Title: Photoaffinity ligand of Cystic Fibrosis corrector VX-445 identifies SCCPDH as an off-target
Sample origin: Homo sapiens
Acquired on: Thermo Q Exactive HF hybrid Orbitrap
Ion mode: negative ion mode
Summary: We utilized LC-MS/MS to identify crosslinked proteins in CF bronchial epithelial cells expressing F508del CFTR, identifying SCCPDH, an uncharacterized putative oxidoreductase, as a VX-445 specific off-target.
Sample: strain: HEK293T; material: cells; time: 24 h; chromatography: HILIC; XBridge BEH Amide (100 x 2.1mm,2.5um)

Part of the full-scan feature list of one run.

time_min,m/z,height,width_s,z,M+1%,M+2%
5.62,173.008,4.9e4,3,-,-,-
5.62,96.960,3.4e4,3,-,-,-
5.62,216.163,1.9e5,4,1,14,-
5.62,385.322,7.3e4,4,1,17,-
5.62,154.965,5.5e4,4,-,-,-
5.62,138.970,4.4e4,4,-,-,-
5.62,246.062,4.4e4,4,-,-,-
5.62,197.149,3.8e4,3,-,-,-
5.63,235.003,5.4e4,4,-,-,-
5.63,473.245,4.9e4,4,-,-,-
5.63,243.062,4.4e4,3,-,-,-
5.63,660.387,2.3e4,4,1,34,-
5.63,302.099,1.5e5,4,1,11,-
5.63,185.006,9.9e4,4,-,-,-
5.63,232.065,6.9e4,4,-,-,-
5.63,217.012,5.8e4,4,-,-,-
5.63,220.988,5.0e4,4,-,-,-
5.63,167.015,3.6e4,3,-,-,-
5.63,94.981,3.1e4,3,-,-,-
5.63,214.153,2.7e4,4,-,-,-
5.64,490.224,9.7e4,4,-,-,-
5.64,92.996,8.9e4,22,-,-,-
5.64,275.089,6.0e4,4,-,-,-
5.64,304.079,5.9e4,4,1,14,-
5.64,291.007,3.8e4,29,-,-,-
5.64,323.013,3.2e4,32,-,-,-
5.64,334.071,2.7e4,3,-,-,-
5.64,289.068,2.5e4,4,-,-,-
5.64,259.130,2.3e4,4,-,-,-
5.64,285.073,1.5e5,4,1,14,-
5.64,378.098,2.9e4,4,-,-,-
5.64,110.024,2.8e4,4,-,-,-
5.64,191.019,2.4e4,3,-,-,-
5.64,267.010,2.3e4,6,-,-,-
5.64,391.001,2.2e4,36,-,-,-
5.64,202.997,2.3e5,3,-,-,-
5.64,240.051,4.4e4,4,-,-,-
5.64,147.029,4.1e4,5,-,-,-
5.64,285.000,2.3e4,5,-,-,-
5.65,325.065,2.8e4,4,-,-,-
5.65,512.206,2.3e4,3,-,-,-
5.65,83.025,4.2e4,1,-,-,-
5.65,283.147,2.7e4,6,-,-,-
5.66,187.941,2.9e4,7,-,-,-
5.66,273.017,2.6e4,26,-,-,-
5.66,256.059,2.4e4,4,-,-,-
5.66,188.981,1.3e5,3,-,-,-
5.66,144.991,3.8e4,22,-,-,-
5.66,170.987,3.6e4,26,-,-,-
5.66,226.995,2.9e4,27,-,-,-
5.66,176.998,2.6e4,24,-,-,-
5.67,231.931,1.1e5,6,-,-,-
5.67,342.044,7.4e4,5,1,13,-
5.67,96.970,5.9e4,19,-,-,-
5.67,130.992,3.2e4,22,-,-,-
5.67,241.010,2.9e4,26,-,-,-
5.67,355.020,2.5e4,30,-,-,-
5.67,152.996,2.4e4,28,-,-,-
5.67,308.998,2.7e4,35,-,-,-
5.67,209.004,2.4e4,27,-,-,-
5.67,358.018,2.4e4,6,-,-,-
5.67,319.002,2.3e4,30,-,-,-
5.68,259.001,3.7e4,27,-,-,-
5.68,78.959,2.4e4,11,-,-,-
5.72,161.045,2.5e4,9,-,-,-
5.72,293.049,2.4e4,11,-,-,-
5.73,225.061,6.8e4,11,-,-,-
5.74,179.056,2.1e5,12,1,6,-
5.74,269.088,5.1e4,13,1,12,-
5.74,134.865,3.4e4,13,-,-,-
5.74,146.938,3.0e4,19,-,-,-
5.74,215.032,1.6e5,14,1,8,34
5.74,242.052,2.5e4,12,-,-,-
5.75,71.014,3.3e4,13,-,-,-
5.78,136.862,3.0e4,10,-,-,-
5.78,134.864,5.6e4,14,-,-,-
5.79,132.867,1.0e5,14,-,-,-
5.81,174.956,4.4e4,14,-,-,-
5.81,102.957,3.0e4,17,-,-,-
5.84,270.052,2.4e4,13,-,-,-
5.85,94.995,3.7e4,28,-,-,-
5.90,264.028,3.2e4,5,-,-,-
5.90,171.946,3.1e4,8,-,-,-
5.90,238.025,2.4e4,5,-,-,-
5.91,146.965,4.0e4,13,-,-,-
5.91,383.123,1.2e5,4,1,19,-
5.91,265.044,2.3e4,4,-,-,-
5.92,249.057,2.7e4,6,-,-,-
5.94,248.054,2.5e5,7,-,-,-
5.94,316.041,1.1e5,6,1,12,-
5.94,129.975,5.1e4,6,-,-,-
5.94,157.011,4.2e4,17,-,-,-
5.95,384.029,9.2e4,4,-,-,-
5.96,192.109,8.8e4,7,-,-,-
5.96,184.059,5.1e4,6,-,-,-
5.96,520.004,5.1e4,4,-,-,-
5.96,452.017,6.8e4,4,1,31,-
5.97,655.980,4.1e4,4,1,23,-
5.97,587.992,5.1e4,3,1,21,-
5.97,464.059,2.7e4,4,-,-,-
5.98,600.035,3.4e4,4,-,-,-
5.99,723.968,4.1e4,3,1,18,-
5.99,736.011,2.8e4,4,-,-,-
5.99,532.047,2.6e4,4,-,-,-
5.99,116.071,9.5e4,14,1,7,-
5.99,668.023,3.4e4,4,-,-,-
5.99,791.955,2.3e4,3,-,-,-
6.00,124.121,1.8e5,12,-,-,-
6.00,696.448,2.3e4,5,-,-,-
6.00,803.998,2.4e4,5,-,-,-
6.01,866.418,2.8e4,4,-,-,-
6.01,798.431,2.7e4,4,-,-,-
6.02,730.442,2.4e4,4,2,50,-
6.03,900.411,2.9e4,2,-,-,-
6.03,832.424,2.6e4,4,-,-,-
6.03,764.436,2.6e4,3,-,-,-
6.06,725.944,6.3e4,11,-,-,-
6.06,191.994,1.0e5,3,-,-,-
6.08,691.415,6.5e4,9,1,16,-
6.08,968.877,2.3e4,3,-,-,-
6.09,725.877,5.6e4,11,-,-,-
6.09,895.880,3.2e4,8,-,-,-
6.09,1019.488,2.6e4,5,-,-,-
6.09,1002.335,2.5e4,3,-,-,-
6.10,758.868,2.0e5,9,-,-,-
6.10,622.892,8.8e4,9,1,16,-
6.10,657.889,6.1e4,10,-,-,-
6.10,691.382,5.7e4,7,-,-,-
6.10,895.346,4.6e4,8,-,-,-
6.10,929.874,3.4e4,7,-,-,-
6.10,521.981,3.4e4,11,-,-,-
6.10,997.861,3.1e4,7,-,-,-
6.10,725.911,2.7e4,6,-,-,-
6.10,894.843,1.3e5,7,-,-,-
6.10,112.982,8.9e4,3,-,-,-
6.10,793.364,5.7e4,6,-,-,-
6.10,657.957,5.6e4,11,-,-,-
6.10,963.333,4.2e4,5,-,-,-
6.10,259.982,4.0e4,13,-,-,-
6.10,997.326,3.2e4,7,-,-,-
6.10,454.927,2.8e4,13,-,-,-
6.10,862.387,2.8e4,7,-,-,-
6.10,934.348,3.1e4,9,-,-,-
6.10,968.342,3.0e4,5,-,-,-
6.10,974.162,2.4e4,4,-,-,-
6.10,1031.320,2.3e4,5,-,-,-
6.11,759.370,5.5e4,8,-,-,-
6.11,929.339,3.7e4,5,-,-,-
6.11,590.903,2.9e4,11,-,-,-
6.11,690.880,1.8e5,9,-,-,-
6.11,996.825,1.1e5,8,1,22,-
6.11,793.865,5.1e4,8,-,-,-
6.11,827.893,4.1e4,7,2,51,-
6.11,1031.888,2.4e4,4,-,-,-
6.12,860.849,2.2e5,9,1,17,-
6.12,100.933,1.8e5,5,-,-,-
6.12,963.365,6.9e4,8,-,-,-
6.12,997.359,6.8e4,7,1,20,-
6.12,725.376,6.1e4,7,-,-,-
6.12,657.388,3.4e4,9,-,-,-
6.12,793.899,3.3e4,10,-,-,-
6.12,963.867,2.9e4,4,-,-,-
6.12,895.846,2.8e4,1,-,-,-
6.12,1036.865,2.6e4,4,-,-,-
6.12,895.378,9.3e4,9,1,23,-
6.12,962.831,8.9e4,7,1,26,-
6.12,453.993,3.1e4,9,-,-,-
6.13,928.837,1.6e5,8,1,18,-
6.13,793.397,1.2e5,9,-,-,-
6.13,759.403,9.8e4,9,-,-,-
6.13,929.372,8.6e4,8,-,-,-
6.13,929.907,6.1e4,10,-,-,-
6.13,861.352,5.1e4,8,1,20,-
6.13,182.043,4.5e4,9,-,-,-
6.13,657.421,3.4e4,9,-,-,-
6.13,386.006,2.4e4,8,-,-,-
6.13,826.856,1.7e5,8,-,-,-
6.13,725.409,8.4e4,10,-,-,-
6.13,759.871,3.2e4,6,-,-,-
6.13,861.887,3.1e4,8,-,-,-
6.13,963.901,2.9e4,7,1,31,-
6.13,691.883,2.6e4,8,-,-,-
6.13,250.965,2.5e4,7,-,-,-
6.14,114.055,9.6e4,6,-,-,-
6.14,1030.818,5.7e4,6,1,27,-
6.14,866.360,5.2e4,5,-,-,-
6.14,589.969,5.2e4,11,-,-,-
6.14,181.976,3.6e4,5,-,-,-
6.14,318.952,3.6e4,7,-,-,-
6.14,1042.149,2.5e4,6,-,-,-
6.14,191.994,1.5e5,6,-,-,-
6.14,827.391,9.3e4,10,-,-,-
6.14,521.914,7.1e4,13,1,41,-
6.14,1036.329,2.6e4,5,-,-,-
6.14,827.358,5.8e4,8,-,-,-
6.15,181.071,7.7e4,1,-,-,-
6.15,832.367,4.3e4,7,1,26,-
6.15,895.913,2.9e4,9,-,-,-
6.15,827.859,2.4e4,8,-,-,-
6.15,339.008,2.4e4,57,-,-,-
6.15,114.055,1.1e5,4,-,-,-
6.15,861.385,1.0e5,9,-,-,-
6.15,759.938,2.3e4,4,-,-,-
6.16,793.932,6.9e4,9,-,-,-
6.16,798.373,4.3e4,10,1,31,-
6.16,1031.353,4.0e4,7,1,24,-
6.16,759.905,3.3e4,8,2,73,-
6.16,798.908,3.1e4,3,-,-,-
6.16,1031.854,2.3e4,6,-,-,-
6.16,827.926,2.9e4,3,-,-,-
6.17,861.920,6.9e4,9,1,22,-
6.17,764.379,4.3e4,7,1,18,-
6.17,900.354,4.1e4,8,-,-,-
6.17,730.385,4.0e4,8,-,-,-
6.17,900.889,2.8e4,3,1,45,-
6.17,997.894,4.3e4,8,-,-,-
6.17,696.391,3.2e4,6,-,-,-
6.17,832.902,3.0e4,5,-,-,-
6.17,1002.870,2.2e4,4,1,33,-
6.17,100.933,2.0e5,3,-,-,-
6.18,112.988,4.5e4,6,-,-,-
6.18,871.871,3.3e4,5,-,-,-
6.18,866.896,2.9e4,4,-,-,-
6.18,112.988,2.5e4,4,-,-,-
6.18,144.923,7.7e4,20,-,-,-
6.18,735.896,5.9e4,6,-,-,-
6.19,667.908,7.1e4,5,1,14,-
6.19,803.884,4.6e4,4,1,20,-
6.20,531.932,8.5e4,5,1,12,-
6.20,599.920,7.4e4,5,-,-,-
6.21,79.957,3.1e4,11,-,-,-
6.21,395.957,9.5e4,5,-,-,-
6.21,463.944,8.5e4,5,-,-,-
6.21,327.970,8.0e4,12,-,-,-
6.22,101.933,2.0e5,1,-,-,-
6.22,99.926,2.0e5,1,-,-,-
6.22,215.160,1.6e5,7,1,8,-
6.22,98.939,8.0e4,1,-,-,-
6.22,145.923,7.1e4,1,-,-,-
6.22,116.920,5.5e4,1,-,-,-
6.22,102.932,4.6e4,1,-,-,-
6.22,280.997,3.3e4,2,-,-,-
6.22,113.925,2.8e4,1,-,-,-
6.22,142.928,2.3e4,1,-,-,-
6.22,263.994,2.8e4,5,-,-,-
6.23,191.994,1.4e5,6,-,-,-
6.23,152.119,6.1e4,6,-,-,-
6.23,555.098,3.7e4,4,-,-,-
6.23,487.110,2.8e4,4,-,-,-
6.23,623.085,2.4e4,5,-,-,-
6.23,182.075,1.3e5,7,-,-,-
6.24,419.122,3.1e4,4,-,-,-
6.25,163.061,2.8e4,6,-,-,-
6.26,227.077,2.2e5,7,-,-,-
6.26,183.075,2.7e4,6,-,-,-
6.26,208.072,2.5e4,11,-,-,-
6.27,271.104,5.6e4,5,-,-,-
6.28,101.024,2.3e4,7,-,-,-
6.28,269.088,2.5e4,7,-,-,-
6.28,157.011,2.5e4,23,-,-,-
6.29,295.065,3.8e4,6,-,-,-
6.30,244.067,3.1e4,6,-,-,-
6.30,217.048,1.4e5,6,1,7,33
6.32,91.030,2.3e4,3,-,-,-
6.33,102.957,2.9e4,38,-,-,-
6.35,469.781,2.3e4,46,-,-,-
6.37,235.926,1.2e5,50,1,5,-
6.37,394.891,2.2e4,41,-,-,-
6.48,225.061,1.4e5,8,-,-,-
6.48,179.056,1.8e5,8,-,-,-
6.48,215.033,1.3e5,9,-,-,-
6.48,101.024,2.2e4,10,-,-,-
6.49,119.034,2.6e4,8,-,-,-
6.49,71.014,2.4e4,8,-,-,-
6.50,242.052,3.4e4,9,-,-,-
6.50,278.981,2.3e4,7,-,-,-
6.50,217.030,4.5e4,9,-,-,-
6.50,192.928,2.9e4,40,-,-,-
6.51,161.045,2.6e4,7,-,-,-
6.60,134.894,8.1e4,23,-,-,-
6.60,146.923,2.3e4,43,-,-,-
6.60,514.673,4.9e4,6,2,55,-
6.64,211.001,6.1e4,8,-,-,-
6.64,118.923,5.7e4,40,-,-,-
6.64,129.975,4.4e4,40,-,-,-
6.64,136.891,2.5e4,23,-,-,-
6.70,261.073,2.3e4,4,-,-,-
6.73,132.867,3.9e4,39,-,-,-
6.77,134.864,2.4e4,39,-,-,-
6.78,115.920,2.5e5,4,-,-,-
6.82,146.965,6.0e4,23,-,-,-
6.83,115.920,2.4e5,3,-,-,-
6.83,303.084,8.0e4,4,-,-,-
6.84,325.065,3.1e4,4,-,-,-
6.88,334.025,2.4e4,2,-,-,-
6.88,266.037,3.2e4,3,-,-,-
6.89,115.920,2.2e5,5,-,-,-
6.90,351.101,4.6e4,3,-,-,-
6.90,215.039,3.9e4,4,-,-,-
6.90,229.987,3.0e4,11,-,-,-
6.90,198.049,2.0e5,4,1,6,-
6.91,436.165,4.4e4,4,1,14,-
6.93,173.926,1.1e5,5,-,-,-
6.93,545.253,4.1e4,7,-,-,-
6.94,676.323,2.6e4,6,1,27,-
6.96,284.117,2.3e4,6,-,-,-
6.97,171.946,1.1e5,8,-,-,-
6.97,785.412,4.1e4,5,1,26,-
6.97,261.064,3.7e4,7,-,-,-
6.97,131.058,3.0e4,7,-,-,-
6.97,523.271,3.4e4,6,-,-,-
6.97,261.132,1.3e5,7,-,-,-
6.97,107.025,5.5e4,129,-,-,-
6.98,392.201,6.9e4,6,1,14,-
6.98,654.341,5.9e4,5,-,-,-
6.98,170.962,3.1e4,5,-,-,-
6.99,207.937,2.9e4,4,-,-,-
6.99,84.009,2.7e4,12,-,-,-
7.00,226.083,7.2e4,6,-,-,-
7.00,112.051,1.4e5,10,-,-,-
7.00,323.013,3.8e4,13,-,-,-
7.00,105.019,3.7e4,6,-,-,-
7.01,132.867,4.6e4,6,-,-,-
7.01,170.987,3.9e4,17,-,-,-
7.01,273.017,2.7e4,12,-,-,-
7.02,274.974,4.9e4,5,-,-,-
7.02,124.007,4.9e4,5,-,-,-
7.02,291.007,3.9e4,18,-,-,-
7.02,134.864,2.9e4,6,-,-,-
7.02,373.124,4.2e4,4,-,-,-
7.03,130.050,2.3e5,2,-,-,-
7.03,635.264,4.1e4,3,-,-,-
7.03,308.998,2.8e4,26,-,-,-
7.03,405.016,2.6e4,13,-,-,-
7.03,526.176,2.5e4,4,-,-,-
7.03,242.055,5.1e4,4,-,-,-
7.03,241.010,3.3e4,11,-,-,-
7.03,390.143,2.4e4,4,-,-,-
7.04,133.013,1.5e5,3,-,-,-
7.04,92.996,9.1e4,9,-,-,-
7.04,232.932,7.5e4,6,1,24,-
7.04,130.992,3.5e4,11,-,-,-
7.04,209.004,3.1e4,9,-,-,-
7.04,368.161,2.5e4,3,-,-,-
7.04,194.988,2.4e4,10,-,-,-
7.04,437.023,2.3e4,18,-,-,-
7.04,202.997,8.3e4,7,-,-,-
7.04,317.007,3.6e4,7,-,-,-
7.04,373.010,3.5e4,13,-,-,-
7.04,485.117,3.5e4,3,-,-,-
7.04,152.996,2.9e4,14,-,-,-
7.04,186.933,2.4e4,6,-,-,-
7.04,264.037,9.1e4,5,-,-,-
7.04,185.006,4.4e4,6,-,-,-
7.04,360.072,4.1e4,6,-,-,-
7.04,229.937,3.6e4,5,-,-,-
7.05,191.019,3.5e4,5,-,-,-
7.05,217.013,3.2e4,6,-,-,-
7.05,287.052,1.2e5,6,-,-,-
7.05,267.010,4.6e4,6,-,-,-
7.05,299.016,2.8e4,7,-,-,-
7.06,187.941,1.9e5,6,-,-,-
7.06,349.013,3.0e4,8,-,-,-
7.06,431.016,2.2e4,6,-,-,-
7.06,349.084,1.4e5,3,1,11,-
7.06,133.013,1.3e5,3,-,-,-
7.06,138.984,6.3e4,5,-,-,-
7.06,235.003,5.3e4,6,-,-,-
7.06,285.000,3.6e4,7,-,-,-
7.06,497.172,3.4e4,4,-,-,-
7.07,188.981,4.2e4,7,-,-,-
7.07,252.994,3.4e4,6,-,-,-
7.07,367.004,3.2e4,7,-,-,-
7.07,250.995,2.2e4,62,-,-,-
7.07,222.978,1.4e5,4,-,-,-
7.07,193.907,8.5e4,4,-,-,-
7.07,178.884,7.7e4,4,-,-,-
7.07,371.066,6.5e4,4,-,-,-
7.07,220.988,3.8e4,6,-,-,-
7.07,390.870,2.7e4,8,-,-,-
7.07,210.910,2.0e5,5,-,-,-
7.07,302.052,7.2e4,5,-,-,-
7.07,196.894,4.0e4,5,-,-,-
7.07,265.929,3.7e4,5,-,-,-
7.07,378.020,2.4e4,4,-,-,-
7.08,190.951,2.3e4,4,-,-,-
7.08,251.913,4.8e4,4,-,-,-
7.09,244.960,1.2e5,5,-,-,-
7.09,356.952,4.5e4,4,-,-,-
7.09,216.853,6.2e4,7,-,-,-
7.09,378.934,3.2e4,4,-,-,-
7.10,305.079,3.1e4,6,-,-,-
7.11,178.972,7.6e4,7,-,-,-
7.11,312.947,2.5e4,5,-,-,-
7.11,217.119,2.3e4,6,-,-,-
7.13,115.920,1.5e5,6,-,-,-
7.13,91.030,2.4e4,51,-,-,-
7.17,115.920,1.9e5,11,-,-,-
7.17,373.209,1.1e5,5,1,17,-
7.23,171.946,4.2e4,9,-,-,-
